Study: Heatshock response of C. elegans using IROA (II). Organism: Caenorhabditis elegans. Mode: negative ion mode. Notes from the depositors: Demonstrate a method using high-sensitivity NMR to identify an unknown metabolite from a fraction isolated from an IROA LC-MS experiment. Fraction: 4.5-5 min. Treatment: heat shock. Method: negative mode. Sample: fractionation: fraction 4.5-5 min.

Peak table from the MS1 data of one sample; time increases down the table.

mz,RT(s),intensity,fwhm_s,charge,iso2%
263.0946,67,1.3e5,5,-,-
133.0156,67,1.0e5,8,-,-
300.1007,67,9.3e4,7,-,-
226.8005,67,6.5e4,12,-,-
565.0459,67,4.7e4,6,-,-
181.0712,68,4.3e5,5,-,-
203.0093,68,1.6e5,5,-,-
146.9652,68,1.6e5,7,-,-
132.0298,68,7.9e4,11,-,-
138.8597,68,5.1e4,11,-,-
122.0325,68,3.9e4,11,-,-
254.9161,68,3.8e4,7,-,-
127.0032,68,2.9e4,12,-,-
157.8716,69,5.2e5,4,-,-
136.9093,69,2.4e5,7,-,-
103.0040,69,1.3e5,6,-,-
182.8960,69,1.3e5,7,-,-
232.9437,69,1.2e5,17,-,-
248.9086,69,1.0e5,17,-,-
160.8414,69,1.0e5,5,-,-
124.9833,69,1.0e5,35,-,-
254.9256,69,8.5e4,10,-,-
414.8885,69,6.2e4,10,-,-
76.0120,69,5.5e4,7,-,-
264.8808,69,5.4e4,32,-,-
368.8883,69,5.1e4,5,-,-
234.9109,69,4.9e4,11,-,-
108.9887,69,4.6e4,20,-,-
420.9052,69,4.3e4,10,-,-
207.9178,69,4.2e4,5,-,-
254.9406,69,3.2e4,6,-,-
294.9138,69,3.0e4,6,-,-
119.9465,69,2.8e4,5,-,-
316.8734,69,2.6e4,5,-,-
174.9853,69,2.4e4,8,-,-
135.9706,70,3.0e5,5,-,-
170.8703,70,2.2e5,8,-,-
172.8673,70,1.3e5,5,-,-
90.0265,70,1.3e5,8,-,-
126.8806,70,1.3e5,5,-,-
162.8386,70,1.3e5,5,-,-
174.9479,70,7.4e4,26,-,-
178.8644,70,5.0e4,5,-,-
186.9387,70,3.6e4,8,-,-
306.9174,70,3.1e4,10,-,-
202.0108,72,5.8e5,5,-,-
166.9745,72,3.2e5,5,-,-
266.9878,72,2.9e5,5,-,-
549.1652,72,2.9e5,9,1,-
202.0193,72,2.7e5,5,-,-
169.9846,72,1.5e5,5,-,-
269.9979,72,1.3e5,4,-,-
205.0295,72,1.3e5,4,-,-
112.9991,72,1.1e5,15,-,-
171.9859,72,9.7e4,7,-,-
91.0300,72,8.6e4,6,-,-
177.0399,72,6.0e4,27,-,-
617.1526,72,5.9e4,9,-,-
98.9073,72,5.0e4,8,-,-
202.9603,72,3.1e4,15,-,-
241.8913,72,3.1e4,6,-,-
308.8629,72,3.0e4,5,-,-
606.0724,73,2.6e5,7,-,-
607.0757,73,2.3e5,6,1,-
400.0905,73,1.4e5,3,-,-
83.0364,73,9.3e4,13,-,-
622.1258,73,9.2e4,7,-,-
157.0081,73,8.0e4,6,-,-
623.1291,73,7.6e4,5,-,-
102.0200,73,6.9e4,13,-,-
620.1193,73,6.8e4,7,-,-
619.1159,73,6.6e4,6,-,-
618.1130,73,4.5e4,5,-,-
84.0092,73,3.0e4,10,-,-
206.9670,73,3.0e4,5,-,-
471.0647,74,6.1e5,5,-,-
441.0322,74,6.0e5,6,-,-
90.0278,74,5.4e5,6,-,-
409.0949,74,4.9e5,5,-,-
440.0243,74,4.9e5,6,-,-
432.1333,74,4.4e5,3,-,-
439.0860,74,3.9e5,5,-,-
431.1029,74,3.7e5,5,-,-
445.0716,74,3.1e5,6,-,-
508.0112,74,3.0e5,5,-,-
539.0523,74,3.0e5,5,-,-
88.0123,74,2.6e5,7,-,-
509.0187,74,2.6e5,6,-,-
405.0782,74,2.2e5,6,-,-
93.0380,74,1.7e5,7,-,-
284.9532,74,1.6e5,13,-,-
158.0144,74,1.5e5,7,-,-
158.0057,74,1.4e5,7,-,-
469.0193,74,1.4e5,6,-,-
607.0398,74,1.3e5,5,-,-
431.0782,74,1.3e5,5,-,-
92.0346,74,1.3e5,7,-,-
585.0576,74,1.3e5,3,-,-
156.9749,74,1.2e5,20,-,-
621.1225,74,1.1e5,7,-,-
155.9990,74,9.9e4,7,-,-
92.0316,74,8.0e4,7,-,-
425.0830,74,7.8e4,6,-,-
161.0245,74,7.3e4,5,-,-
219.9847,74,6.1e4,5,-,-
197.0061,74,6.1e4,5,-,-
262.9349,74,5.6e4,159,-,-
193.0346,74,5.6e4,12,-,-
172.0979,74,3.9e4,36,-,-
90.0191,75,5.8e5,8,-,-
216.9658,75,3.6e5,12,-,-
173.0926,75,7.1e4,7,-,-
166.0173,75,6.6e4,5,-,-
352.9404,75,6.5e4,12,-,-
168.9891,75,3.8e4,6,-,-
300.9253,75,3.6e4,9,-,-
201.0762,75,3.6e4,7,-,-
205.9312,75,3.5e4,29,-,-
85.0296,75,3.0e4,10,-,-
139.0033,75,2.8e4,10,-,-
149.0546,75,2.3e4,5,-,-
165.9364,76,4.2e4,33,-,-
136.9831,76,3.7e4,26,-,-
207.0503,78,7.8e4,40,-,-
149.0086,78,3.0e4,37,-,-
340.0733,79,5.8e5,6,-,-
326.0296,79,5.0e5,6,-,-
334.0566,79,4.5e5,6,-,-
333.0515,79,4.4e5,6,-,-
270.0794,79,4.0e5,6,-,-
119.0345,79,3.1e5,9,-,-
327.0330,79,2.2e5,6,1,-
295.9967,79,2.1e5,6,-,-
394.0166,79,2.0e5,6,-,-
205.0956,79,1.9e5,5,-,-
304.0233,79,1.8e5,6,-,-
402.0437,79,1.7e5,6,-,-
115.0889,79,1.7e5,5,-,-
154.0617,79,1.7e5,6,-,-
110.0724,79,1.7e5,3,-,-
160.0818,79,1.6e5,5,-,-
112.9813,79,1.4e5,13,-,-
338.0667,79,1.3e5,5,-,-
254.0306,79,1.3e5,5,-,-
401.0395,79,1.2e5,6,-,-
303.0204,79,1.2e5,6,-,-
400.0344,79,1.1e5,6,-,-
262.0572,79,9.9e4,5,-,-
269.0760,79,9.9e4,3,-,-
297.0000,79,9.6e4,5,-,-
281.0494,79,9.1e4,5,-,-
408.0605,79,7.5e4,5,-,-
372.0106,79,7.3e4,5,-,-
470.0308,79,6.7e4,5,-,-
261.0539,79,5.5e4,5,-,-
463.0083,79,4.7e4,5,-,-
187.9413,79,4.0e4,21,-,-
111.0087,79,3.8e4,26,-,-
213.1125,79,3.2e4,27,-,-
115.0035,80,4.2e5,5,-,-
201.0011,80,3.6e5,6,-,-
339.0699,80,3.6e5,6,-,-
222.9829,80,3.2e5,7,1,-
119.0168,80,1.7e5,5,-,-
205.0144,80,1.5e5,6,-,-
116.0069,80,1.3e5,5,-,-
232.9381,80,1.1e5,13,-,-
220.9793,80,1.1e5,6,-,-
226.9962,80,1.1e5,6,-,-
395.0199,80,9.7e4,5,-,-
219.9760,80,9.0e4,12,-,-
225.9930,80,8.5e4,6,-,-
217.9690,80,7.2e4,7,-,-
290.9703,80,7.1e4,12,-,-
462.0041,80,6.9e4,5,-,-
288.9664,80,5.9e4,5,-,-
287.9633,80,5.1e4,6,-,-
163.0244,80,3.5e4,41,-,-
84.9908,81,1.2e5,13,-,-
322.0433,81,8.8e4,5,-,-
197.0287,81,6.0e4,5,-,-
126.0192,81,5.7e4,6,-,-
222.9609,81,4.6e4,9,-,-
220.9651,81,4.5e4,32,-,-
139.0397,81,3.6e4,24,-,-
306.9249,81,3.6e4,45,-,-
144.0475,81,2.5e4,6,-,-
197.9625,82,4.7e5,7,-,-
211.0006,82,1.8e5,6,-,-
299.0973,82,1.2e5,6,-,-
144.0298,82,1.0e5,5,-,-
101.9812,82,8.7e4,5,-,-
300.1007,82,8.2e4,4,-,-
307.1240,82,6.7e4,6,-,-
308.1275,82,6.6e4,5,-,-
128.0098,82,5.3e4,6,-,-
172.9291,82,4.1e4,17,-,-
103.0040,82,2.9e4,7,-,-
105.0163,83,9.5e4,6,-,-
205.9355,83,7.2e4,40,-,-
170.9440,83,6.0e4,21,-,-
196.9403,83,5.3e4,38,-,-
113.0030,83,5.1e4,7,-,-
201.9317,83,4.7e4,25,-,-
199.8978,83,4.5e4,30,-,-
91.0147,83,4.4e4,32,-,-
174.9263,83,3.7e4,21,-,-
294.9138,83,3.6e4,16,-,-
256.9544,83,3.5e4,21,-,-
110.9431,83,2.9e4,16,-,-
317.9500,83,2.4e4,14,-,-
343.9050,83,2.2e4,8,-,-
181.9314,85,1.7e5,35,-,-
124.9910,85,1.5e5,5,-,-
231.1090,85,7.5e4,6,-,-
239.1359,85,7.2e4,5,-,-
311.9333,85,6.2e4,21,-,-
192.9280,85,5.3e4,31,-,-
285.9075,85,5.0e4,29,-,-
128.9469,85,4.9e4,127,-,-
174.9789,85,4.6e4,25,-,-
174.9837,85,3.5e4,16,-,-
174.9295,85,3.1e4,14,-,-
297.8996,85,2.8e4,16,-,-
84.0092,85,2.7e4,14,-,-
139.9373,85,2.3e4,14,-,-
146.9607,86,6.7e5,43,-,-
146.0454,86,4.9e5,5,1,14
102.9491,86,2.2e5,41,-,-
151.0622,86,1.6e5,5,-,-
160.8414,86,1.6e5,17,-,-
162.8386,86,1.5e5,17,-,-
150.0588,86,1.1e5,5,-,-
149.0554,86,1.0e5,5,-,-
214.0326,86,9.7e4,5,-,-
414.8883,86,9.0e4,17,-,-
176.9515,86,7.8e4,41,-,-
197.9017,86,6.9e4,30,-,-
711.2179,86,5.5e4,5,-,-
345.9005,86,4.7e4,21,-,-
339.8829,86,4.6e4,16,-,-
215.8677,86,4.2e4,11,-,-
375.8420,86,4.0e4,21,-,-
524.8467,86,4.0e4,14,-,-
514.8911,86,3.8e4,16,-,-
208.9342,86,3.6e4,26,-,-
266.9228,86,3.3e4,17,-,-
194.8919,86,3.3e4,12,-,-
241.8913,86,3.2e4,17,-,-
266.9092,86,3.0e4,18,-,-
550.8625,86,2.7e4,13,-,-
370.8824,86,2.7e4,14,-,-
180.8991,87,5.7e5,18,-,-
209.9261,87,4.8e5,41,-,-
136.9093,87,3.7e5,18,-,-
170.8703,87,3.5e5,17,-,-
178.9484,87,2.7e5,43,-,-
372.9002,87,2.6e5,19,-,-
394.8893,87,2.1e5,19,-,-
226.9652,87,1.9e5,21,-,-
388.8725,87,1.8e5,19,-,-
138.9064,87,1.3e5,18,-,-
183.9270,87,8.4e4,33,-,-
248.8862,87,5.5e4,23,-,-
306.9173,87,5.2e4,17,-,-
282.9352,87,5.2e4,18,-,-
359.8700,87,4.9e4,21,-,-
482.8754,87,4.8e4,16,-,-
334.9100,87,3.7e4,16,-,-
305.9165,87,3.6e4,17,-,-
173.0450,87,3.5e4,26,-,-
247.9230,87,3.4e4,16,-,-
488.8923,87,3.3e4,16,-,-
252.9023,87,3.1e4,21,-,-
413.8879,87,2.9e4,12,-,-
192.9704,87,2.9e4,17,-,-
498.8475,87,2.9e4,13,-,-
384.8609,87,2.9e4,5,-,-
161.9252,87,2.8e4,16,-,-
192.8893,87,2.7e4,14,-,-
237.9296,87,2.4e4,14,-,-
271.9008,87,2.4e4,18,-,-
177.9516,87,2.1e4,8,-,-
316.9467,88,3.6e5,19,-,-
178.8644,88,8.6e4,16,-,-
559.0658,88,5.6e4,5,-,-
159.8933,88,5.2e4,31,-,-
213.0705,88,3.4e4,7,-,-
97.0123,88,3.4e4,13,-,-
182.9770,88,3.3e4,31,-,-
199.9354,88,3.3e4,21,-,-
186.9387,88,2.8e4,16,-,-
174.9680,88,2.7e4,13,-,-
165.0744,88,2.7e4,27,-,-
244.9386,88,2.7e4,11,-,-
162.0191,88,2.4e4,11,-,-
166.0618,88,2.4e4,18,-,-
314.9228,88,2.4e4,14,-,-
141.0553,88,2.4e4,14,-,-
174.9631,89,9.6e4,40,-,-
558.0624,89,7.7e4,6,-,-
227.0319,89,6.3e4,6,-,-
146.9006,89,5.2e4,13,-,-
119.9466,89,3.3e4,16,-,-
572.1092,89,2.8e4,5,-,-
116.9471,89,2.8e4,17,-,-
190.9367,89,2.5e4,13,-,-
145.9298,89,2.4e4,5,-,-
100.9803,89,2.4e4,14,-,-
187.8882,89,2.3e4,14,-,-
242.9553,89,2.2e4,11,-,-
126.9789,91,5.4e5,40,-,-
178.9772,91,3.8e5,39,-,-
262.0011,91,2.9e5,5,1,-
129.9754,91,2.7e5,18,-,-
267.0178,91,2.7e5,5,-,-
206.9720,91,1.5e5,39,-,-
112.9896,91,1.2e5,12,-,-
251.9723,91,1.1e5,5,-,-
146.9651,91,1.0e5,18,-,-
256.9890,91,9.3e4,5,-,-
260.9931,91,8.3e4,5,-,-
150.9824,91,8.2e4,24,-,-
162.8929,91,6.4e4,40,-,-
246.0285,91,4.9e4,5,-,-
160.8921,91,4.1e4,29,-,-
190.8890,91,4.0e4,14,-,-
329.9881,91,3.9e4,5,-,-
153.9815,91,3.7e4,30,-,-
322.9126,91,3.4e4,16,-,-
90.9339,91,3.0e4,16,-,-
142.9746,91,2.7e4,33,-,-
288.9515,91,2.6e4,16,-,-
158.8926,91,2.4e4,11,-,-
160.9396,91,2.2e4,14,-,-
352.9182,91,2.1e4,13,-,-
144.9228,91,2.0e4,14,-,-
116.9828,91,2.0e4,10,-,-
232.9139,92,1.5e5,19,-,-
116.0715,92,7.0e4,7,-,-
121.0881,92,5.7e4,8,-,-
234.9109,92,5.5e4,16,-,-
188.8932,92,5.3e4,14,-,-
316.8956,92,5.0e4,21,-,-
256.9198,92,4.7e4,31,-,-
236.9292,92,4.3e4,10,-,-
138.8685,92,4.2e4,13,-,-
104.9282,92,4.0e4,20,-,-
239.0764,92,3.9e4,6,-,-
452.9213,92,3.7e4,14,-,-
259.9182,92,2.9e4,14,-,-
154.9461,92,2.6e4,16,-,-
254.9160,92,2.4e4,14,-,-
228.9627,92,2.2e4,16,-,-
164.8886,92,2.1e4,6,-,-
112.0404,92,2.0e4,11,-,-
136.8627,93,3.4e5,52,-,-
332.0576,93,2.4e5,6,-,-
144.9428,93,1.7e5,36,-,-
136.8717,93,1.4e5,16,-,-
134.8748,93,1.2e5,16,-,-
170.9408,93,1.2e5,36,-,-
170.8327,93,1.1e5,16,-,-
391.0147,93,9.6e4,6,-,-
330.0510,93,9.4e4,6,-,-
294.9522,93,5.7e4,17,-,-
144.9035,93,5.7e4,13,-,-
329.0477,93,4.4e4,5,-,-
103.0225,93,3.1e4,37,-,-
140.8677,93,3.0e4,13,-,-
145.9414,93,3.0e4,23,-,-
184.8570,93,2.8e4,11,-,-
258.9315,93,2.7e4,17,-,-
100.9052,93,2.3e4,8,-,-
155.0345,93,2.0e4,8,-,-
304.9130,94,5.7e5,20,-,-
172.9365,94,4.7e5,36,-,-
324.0309,94,3.0e5,6,1,-
172.8673,94,2.3e5,17,-,-
126.8806,94,2.3e5,17,-,-
331.0543,94,1.8e5,6,-,-
179.9357,94,1.4e5,33,-,-
180.8615,94,1.1e5,16,-,-
446.9042,94,9.4e4,17,-,-
300.9011,94,9.0e4,18,-,-
303.9124,94,7.2e4,20,-,-
362.8731,94,7.1e4,32,-,-
138.8597,94,7.0e4,18,-,-
168.8357,94,6.9e4,16,-,-
365.8828,94,6.4e4,24,-,-
194.9659,94,6.4e4,25,-,-
191.9281,94,6.1e4,19,-,-
368.8885,94,5.8e4,17,-,-
420.9053,94,5.5e4,17,-,-
118.9659,94,5.5e4,37,-,-
182.8585,94,4.4e4,13,-,-
148.9492,94,3.8e4,17,-,-
443.8293,94,3.7e4,14,-,-
190.8906,94,3.6e4,6,-,-
202.9177,94,3.5e4,17,-,-
